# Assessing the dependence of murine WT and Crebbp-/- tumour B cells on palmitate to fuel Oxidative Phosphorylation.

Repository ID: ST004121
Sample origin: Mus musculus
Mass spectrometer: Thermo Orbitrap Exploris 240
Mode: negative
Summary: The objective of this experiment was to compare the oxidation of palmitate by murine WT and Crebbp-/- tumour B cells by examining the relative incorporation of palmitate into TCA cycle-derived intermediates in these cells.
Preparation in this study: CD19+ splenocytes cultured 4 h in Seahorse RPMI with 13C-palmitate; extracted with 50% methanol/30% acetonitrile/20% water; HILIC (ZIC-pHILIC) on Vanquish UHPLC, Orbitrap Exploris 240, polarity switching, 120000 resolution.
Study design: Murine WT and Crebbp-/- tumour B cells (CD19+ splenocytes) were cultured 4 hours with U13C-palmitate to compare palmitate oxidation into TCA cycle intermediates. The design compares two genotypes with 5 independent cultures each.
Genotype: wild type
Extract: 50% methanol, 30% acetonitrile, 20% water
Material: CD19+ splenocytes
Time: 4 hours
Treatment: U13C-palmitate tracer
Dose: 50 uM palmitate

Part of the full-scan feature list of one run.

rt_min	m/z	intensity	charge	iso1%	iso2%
5.62	95.980	1.9e5	-	-	-
5.62	288.058	7.9e4	-	-	-
5.64	194.906	5.9e5	-	-	-
5.64	154.947	2.3e5	-	-	-
5.64	183.082	2.2e5	-	-	-
5.64	272.883	1.8e5	-	-	-
5.64	195.906	6.7e4	-	-	-
5.64	166.059	5.3e4	-	-	-
5.65	106.041	1.4e5	-	-	-
5.67	136.991	8.9e4	-	-	-
5.67	390.981	4.2e4	-	-	-
5.68	343.063	4.3e5	1	7	-
5.70	421.041	5.2e4	-	-	-
5.73	254.015	2.1e5	-	-	-
5.73	366.035	8.1e4	-	-	-
5.73	118.051	5.5e4	-	-	-
5.75	335.210	8.6e4	-	-	-
5.75	290.029	8.6e4	-	-	-
5.75	313.931	6.8e4	-	-	-
5.76	298.087	2.6e5	-	-	-
5.76	174.955	8.8e4	-	-	-
5.76	116.072	7.1e4	-	-	-
5.78	250.037	1.6e5	-	-	-
5.78	123.116	1.2e5	-	-	-
5.78	165.058	1.0e5	-	-	-
5.78	284.024	3.5e4	-	-	-
5.81	308.057	1.1e5	-	-	-
5.81	378.146	7.8e4	-	-	-
5.81	172.993	5.0e4	-	-	-
5.82	505.151	4.2e4	-	-	-
5.82	130.023	3.7e4	-	-	-
5.84	463.127	9.5e4	-	-	-
5.84	222.765	7.0e4	-	-	-
5.84	166.059	5.0e4	-	-	-
5.86	332.859	3.0e5	1	13	13
5.86	290.007	1.5e5	-	-	-
5.86	165.058	1.0e5	-	-	-
5.86	256.879	6.5e4	-	-	-
5.86	527.133	4.4e4	-	-	-
5.87	330.861	2.8e5	-	-	-
5.87	255.882	1.0e5	-	-	-
5.87	253.884	9.0e4	-	-	-
5.87	461.129	8.9e4	-	-	-
5.87	269.962	6.9e4	-	-	-
5.87	224.763	5.4e4	-	-	-
5.87	267.962	3.5e4	-	-	-
5.89	142.917	2.3e5	-	-	-
5.89	140.919	2.2e5	-	-	-
5.89	292.005	1.4e5	-	-	-
5.89	271.960	4.8e4	-	-	-
5.89	87.020	4.1e4	-	-	-
5.90	165.019	3.0e5	-	-	-
5.90	183.082	1.4e5	-	-	-
5.92	90.971	7.2e4	-	-	-
5.92	254.933	6.4e4	-	-	-
5.93	272.944	7.3e5	1	9	-
5.93	252.935	6.6e4	-	-	-
5.93	271.949	6.1e4	-	-	-
5.93	166.050	5.3e4	-	-	-
5.93	331.861	4.1e4	-	-	-
5.93	207.050	3.8e4	-	-	-
5.95	165.058	1.0e5	-	-	-
5.95	122.968	5.0e4	-	-	-
5.95	230.987	3.8e4	-	-	-
5.98	96.977	1.3e5	-	-	-
5.98	151.061	9.7e4	-	-	-
5.98	333.012	4.2e4	-	-	-
6.00	633.260	3.5e4	-	-	-
6.01	106.041	1.7e5	-	-	-
6.01	91.030	3.8e4	-	-	-
6.01	96.985	3.7e4	-	-	-
6.03	325.144	6.0e4	-	-	-
6.04	288.021	7.4e4	-	-	-
6.06	114.056	4.8e5	1	8	6
6.06	179.035	3.8e4	-	-	-
6.06	166.023	3.7e4	-	-	-
6.07	210.932	6.3e5	-	-	-
6.10	264.005	5.9e4	-	-	-
6.10	316.880	3.9e4	-	-	-
6.12	224.013	3.1e5	-	-	-
6.12	226.010	8.8e4	-	-	-
6.12	435.101	5.5e4	-	-	-
6.14	183.082	1.9e5	-	-	-
6.14	292.891	7.0e4	-	-	-
6.14	168.836	5.3e4	-	-	-
6.15	171.832	8.7e4	-	-	-
6.15	542.007	6.7e4	-	-	-
6.15	523.996	6.0e4	-	-	-
6.17	191.020	6.9e5	1	7	-
6.17	189.004	6.2e4	-	-	-
6.18	92.928	4.9e5	-	-	-
6.18	244.119	6.1e4	-	-	-
6.18	172.830	4.5e4	-	-	-
6.18	446.019	4.4e4	-	-	-
6.20	208.986	4.4e5	1	8	35
6.20	167.837	2.3e5	-	-	-
6.20	169.834	2.2e5	-	-	-
6.20	310.130	1.4e5	1	17	-
6.20	187.098	1.1e5	-	-	-
6.20	243.087	1.1e5	-	-	-
6.20	311.114	7.9e4	-	-	-
6.20	189.077	4.8e4	-	-	-
6.20	390.874	4.0e4	-	-	-
6.21	196.065	6.8e5	-	-	-
6.21	197.808	3.5e5	-	-	-
6.21	228.009	9.9e4	-	-	-
6.21	293.176	9.5e4	-	-	-
6.21	329.124	6.8e4	-	-	-
6.21	422.159	6.2e4	-	-	-
6.21	293.997	6.2e4	-	-	-
6.21	216.088	5.0e4	-	-	-
6.21	173.829	4.2e4	-	-	-
6.21	388.877	3.7e4	-	-	-
6.23	226.012	2.5e5	-	-	-
6.23	328.169	1.0e5	-	-	-
6.23	111.009	9.7e4	-	-	-
6.23	229.997	6.8e4	-	-	-
6.23	190.036	6.1e4	-	-	-
6.23	206.031	6.0e4	-	-	-
6.23	650.139	3.9e4	-	-	-
6.23	246.064	3.7e4	-	-	-
6.24	417.180	6.0e5	1	22	31
6.24	376.118	3.0e5	1	18	-
6.24	147.030	2.8e5	-	-	-
6.24	294.993	2.3e5	-	-	-
6.24	212.928	2.1e5	-	-	-
6.24	130.957	2.1e5	-	-	-
6.24	268.901	1.8e5	-	-	-
6.24	215.056	1.4e5	-	-	-
6.24	273.101	1.2e5	-	-	-
6.24	668.233	1.2e5	1	25	51
6.24	132.954	1.1e5	-	-	-
6.24	133.051	1.1e5	-	-	-
6.24	421.930	9.2e4	-	-	-
6.24	308.010	8.4e4	-	-	-
6.24	242.103	7.8e4	-	-	-
6.24	726.192	7.3e4	-	-	-
6.24	519.097	6.1e4	-	-	-
6.24	164.035	5.2e4	-	-	-
6.24	786.147	4.7e4	-	-	-
6.24	316.140	4.3e4	-	-	-
6.24	330.166	4.0e4	-	-	-
6.24	244.023	4.0e4	-	-	-
6.24	312.145	3.6e4	-	-	-
6.24	92.022	3.6e4	-	-	-
6.26	183.082	5.5e5	-	-	-
6.26	457.145	4.6e5	1	15	42
6.26	134.895	4.3e5	-	-	-
6.26	287.912	3.8e5	1	8	48
6.26	364.889	3.4e5	1	23	48
6.26	515.104	3.3e5	1	15	68
6.26	160.842	3.0e5	-	-	-
6.26	363.971	2.3e5	-	-	-
6.26	346.878	2.3e5	-	-	-
6.26	188.093	1.8e5	-	-	-
6.26	233.924	1.7e5	-	-	-
6.26	136.892	1.6e5	-	-	-
6.26	575.059	1.5e5	-	-	-
6.26	573.062	1.4e5	-	-	-
6.26	310.902	1.1e5	-	-	-
6.26	370.868	1.0e5	-	-	-
6.26	290.906	9.9e4	-	-	-
6.26	234.921	9.8e4	-	-	-
6.26	162.842	8.1e4	-	-	-
6.26	270.898	8.0e4	-	-	-
6.26	171.832	7.8e4	-	-	-
6.26	419.933	7.6e4	-	-	-
6.26	197.068	7.4e4	-	-	-
6.26	164.840	6.4e4	-	-	-
6.26	326.125	5.2e4	-	-	-
6.26	347.138	5.2e4	-	-	-
6.26	74.962	5.2e4	-	-	-
6.26	329.153	5.2e4	-	-	-
6.26	633.018	5.0e4	-	-	-
6.26	275.098	4.7e4	-	-	-
6.26	414.876	4.5e4	-	-	-
6.26	247.057	4.4e4	-	-	-
6.26	217.108	4.3e4	-	-	-
6.26	175.061	4.2e4	-	-	-
6.26	146.046	3.9e4	-	-	-
6.26	246.050	3.9e4	-	-	-
6.26	631.021	3.8e4	-	-	-
6.27	304.016	6.4e5	1	8	77
6.27	336.898	4.5e5	-	-	-
6.27	361.974	2.2e5	-	-	-
6.27	335.902	1.3e5	-	-	-
6.27	334.913	9.8e4	-	-	-
6.27	365.968	8.5e4	-	-	-
6.27	208.928	5.4e4	-	-	-
6.27	728.188	5.2e4	-	-	-
6.27	119.947	5.2e4	-	-	-
6.27	389.889	5.0e4	-	-	-
6.27	246.048	4.6e4	-	-	-
6.27	379.945	4.5e4	-	-	-
6.27	260.918	4.3e4	-	-	-
6.27	174.077	4.0e4	-	-	-
6.27	420.180	3.8e4	-	-	-
6.27	366.016	3.7e4	-	-	-
6.29	276.932	5.7e5	-	-	-
6.29	390.886	1.8e5	1	35	40
6.29	396.865	6.6e4	-	-	-
6.29	338.895	6.5e4	-	-	-
6.29	577.056	5.9e4	-	-	-
6.29	135.895	5.2e4	-	-	-
6.30	311.912	5.3e5	-	-	-
6.30	205.075	2.1e5	-	-	-
6.30	174.947	1.7e5	-	-	-
6.30	316.902	9.5e4	-	-	-
6.30	78.959	8.3e4	-	-	-
6.30	319.990	6.8e4	-	-	-
6.30	306.077	5.5e4	-	-	-
6.30	152.884	5.5e4	-	-	-
6.30	423.927	4.9e4	-	-	-
6.30	242.961	4.7e4	-	-	-
6.30	362.102	3.9e4	-	-	-
6.32	329.923	7.0e5	-	-	-
6.32	258.921	4.1e5	-	-	-
6.32	96.922	2.0e5	-	-	-
6.32	132.946	1.6e5	-	-	-
6.32	440.872	1.5e5	1	33	28
6.32	275.935	1.5e5	-	-	-
6.32	434.892	1.0e5	-	-	-
6.32	337.898	9.4e4	-	-	-
6.32	439.876	8.0e4	-	-	-
6.32	207.072	7.9e4	-	-	-
6.32	128.892	7.7e4	-	-	-
6.32	118.051	7.3e4	-	-	-
6.32	259.921	7.2e4	-	-	-
6.32	321.987	5.7e4	-	-	-
6.32	433.896	5.6e4	-	-	-
6.32	458.883	5.1e4	-	-	-
6.32	198.061	4.8e4	-	-	-
6.32	357.915	4.6e4	-	-	-
6.32	110.899	4.5e4	-	-	-
6.32	381.905	3.7e4	-	-	-
6.32	484.879	3.6e4	-	-	-
6.34	406.902	1.5e5	1	24	-
6.34	257.925	9.9e4	-	-	-
6.34	108.902	6.4e4	-	-	-
6.34	171.832	5.4e4	-	-	-
6.34	435.893	5.3e4	-	-	-
6.34	150.887	4.3e4	-	-	-
6.34	355.957	4.1e4	-	-	-
6.35	250.050	1.0e5	-	-	-
6.35	277.931	9.9e4	-	-	-
6.35	178.054	7.6e4	-	-	-
6.35	278.928	6.7e4	-	-	-
6.35	239.004	5.9e4	-	-	-
6.35	436.890	5.2e4	-	-	-
6.35	358.912	5.1e4	-	-	-
6.35	355.919	4.9e4	-	-	-
6.35	352.064	4.9e4	-	-	-
6.35	377.948	3.5e4	-	-	-
6.37	380.905	1.2e5	-	-	-
6.37	356.915	1.0e5	-	-	-
6.37	138.033	6.5e4	-	-	-
6.37	379.909	6.2e4	-	-	-
6.37	174.009	3.8e4	-	-	-
6.38	180.067	1.3e5	-	-	-
6.38	215.033	1.1e5	-	-	-
6.38	302.928	4.6e4	-	-	-
6.40	135.030	3.3e5	-	-	-
6.40	224.040	8.2e4	-	-	-
6.40	354.061	4.7e4	-	-	-
6.40	236.096	3.7e4	-	-	-
6.41	156.043	1.1e5	-	-	-
6.41	158.040	3.6e4	-	-	-
6.43	348.888	6.3e4	-	-	-
6.43	134.943	5.6e4	-	-	-
6.43	217.030	4.4e4	-	-	-
6.44	106.041	5.5e5	-	-	-
6.44	83.025	1.5e5	-	-	-
6.44	109.041	1.3e5	-	-	-
6.44	92.025	5.5e4	-	-	-
6.46	784.150	6.9e4	-	-	-
6.49	197.958	1.5e5	-	-	-
6.49	251.945	1.1e5	-	-	-
6.49	146.082	1.0e5	-	-	-
6.49	199.954	6.6e4	-	-	-
6.50	111.020	1.5e5	-	-	-
6.50	236.928	7.7e4	-	-	-
6.50	551.994	4.5e4	-	-	-
6.52	196.075	2.6e5	-	-	-
6.52	234.931	1.7e5	-	-	-
6.52	198.072	9.6e4	-	-	-
6.52	290.062	5.4e4	-	-	-
6.52	676.999	4.9e4	-	-	-
6.52	243.062	4.4e4	-	-	-
6.52	278.938	3.7e4	-	-	-
6.52	676.333	3.5e4	-	-	-
6.54	254.939	1.8e5	-	-	-
6.54	199.970	3.6e4	-	-	-
6.55	346.891	1.1e5	-	-	-
6.55	462.989	8.0e4	-	-	-
6.55	498.325	8.0e4	-	-	-
6.55	200.951	4.9e4	-	-	-
6.55	835.011	3.9e4	-	-	-
6.55	489.490	3.8e4	-	-	-
6.55	516.658	3.8e4	-	-	-
6.55	382.486	3.7e4	-	-	-
6.55	782.340	3.6e4	-	-	-
6.55	819.673	3.5e4	-	-	-
6.55	661.994	3.5e4	-	-	-
6.57	252.942	4.3e5	-	-	-
6.57	498.990	7.7e4	-	-	-
6.57	125.946	6.7e4	-	-	-
6.57	233.935	5.0e4	-	-	-
6.57	605.663	4.2e4	-	-	-
6.57	841.335	4.1e4	-	-	-
6.58	197.808	3.7e5	-	-	-
6.58	140.976	3.0e5	-	-	-
6.58	195.976	3.0e5	-	-	-
6.58	195.811	2.5e5	-	-	-
6.58	199.805	1.6e5	-	-	-
6.58	838.006	1.4e5	-	-	-
6.58	694.667	1.2e5	-	-	-
6.58	783.006	7.9e4	1	54	-
6.58	253.942	7.7e4	-	-	-
6.58	301.983	7.6e4	-	-	-
6.58	803.337	6.8e4	-	-	-
6.58	784.337	6.6e4	-	-	-
6.58	641.664	5.7e4	-	-	-
6.58	464.986	5.6e4	-	-	-
6.58	623.996	5.3e4	1	42	-
6.58	250.976	4.6e4	-	-	-
6.58	658.666	4.4e4	-	-	-
6.58	765.338	3.7e4	-	-	-
6.60	193.979	2.1e5	-	-	-
6.60	837.341	1.3e5	-	-	-
6.60	783.672	9.7e4	-	-	-
6.60	802.671	8.1e4	-	-	-
6.60	355.984	7.7e4	-	-	-
6.60	248.979	6.7e4	-	-	-
6.60	331.480	5.6e4	-	-	-
6.60	517.989	5.2e4	-	-	-
6.60	692.004	5.0e4	-	-	-
6.60	327.486	4.7e4	-	-	-
6.60	642.995	4.6e4	-	-	-
6.60	490.489	4.2e4	-	-	-
6.60	660.663	4.1e4	-	-	-
6.60	834.678	4.0e4	-	-	-
6.61	198.954	5.9e5	-	-	-
6.61	142.973	3.1e5	-	-	-
6.61	183.082	2.3e5	-	-	-
6.61	87.973	1.6e5	-	-	-
6.61	838.672	1.2e5	-	-	-
6.61	694.001	1.1e5	-	-	-
6.61	840.003	8.9e4	-	-	-
6.61	785.669	6.8e4	-	-	-
6.61	835.344	6.8e4	-	-	-
6.61	123.949	6.3e4	-	-	-
6.61	354.986	5.6e4	-	-	-
6.61	100.971	5.4e4	-	-	-
6.61	801.339	5.3e4	-	-	-
6.61	787.001	5.2e4	-	-	-
6.61	766.003	5.0e4	-	-	-
6.61	98.965	5.0e4	-	-	-
6.61	786.334	4.9e4	-	-	-
6.61	463.988	4.8e4	-	-	-
6.61	661.328	4.5e4	-	-	-
6.61	767.335	4.3e4	-	-	-
6.61	840.669	4.3e4	-	-	-
6.61	697.996	4.3e4	-	-	-
6.61	461.990	3.8e4	-	-	-
6.61	411.983	3.6e4	-	-	-
6.63	211.001	3.0e5	-	-	-
6.63	74.940	9.7e4	-	-	-
6.63	697.330	8.2e4	-	-	-
6.63	286.880	6.7e4	-	-	-
6.63	500.322	6.0e4	-	-	-
6.63	303.980	5.6e4	-	-	-
6.63	497.659	5.3e4	-	-	-
6.63	640.332	4.7e4	-	-	-
6.63	640.997	4.7e4	-	-	-
6.63	804.667	4.7e4	-	-	-
6.63	731.334	4.4e4	-	-	-
6.63	820.338	4.1e4	-	-	-
6.63	517.324	3.8e4	-	-	-
6.63	625.993	3.6e4	-	-	-
6.64	72.943	3.6e5	-	-	-
6.64	131.035	2.2e5	-	-	-
6.64	695.333	1.5e5	-	-	-
6.64	118.993	1.2e5	-	-	-
6.64	144.970	1.1e5	-	-	-
6.64	145.051	1.1e5	-	-	-
6.64	839.338	1.0e5	-	-	-
6.64	127.015	9.7e4	-	-	-
6.64	329.483	7.8e4	-	-	-
6.64	121.033	7.6e4	-	-	-
6.64	216.965	6.7e4	-	-	-
6.64	108.029	6.6e4	-	-	-
6.64	330.481	6.3e4	-	-	-
6.64	692.670	6.1e4	-	-	-
6.64	659.331	5.9e4	-	-	-
6.64	328.484	5.8e4	-	-	-
6.64	499.656	5.7e4	-	-	-
6.64	132.030	5.0e4	-	-	-
6.64	642.329	4.5e4	-	-	-
6.64	496.993	3.7e4	-	-	-
6.64	460.992	3.7e4	-	-	-
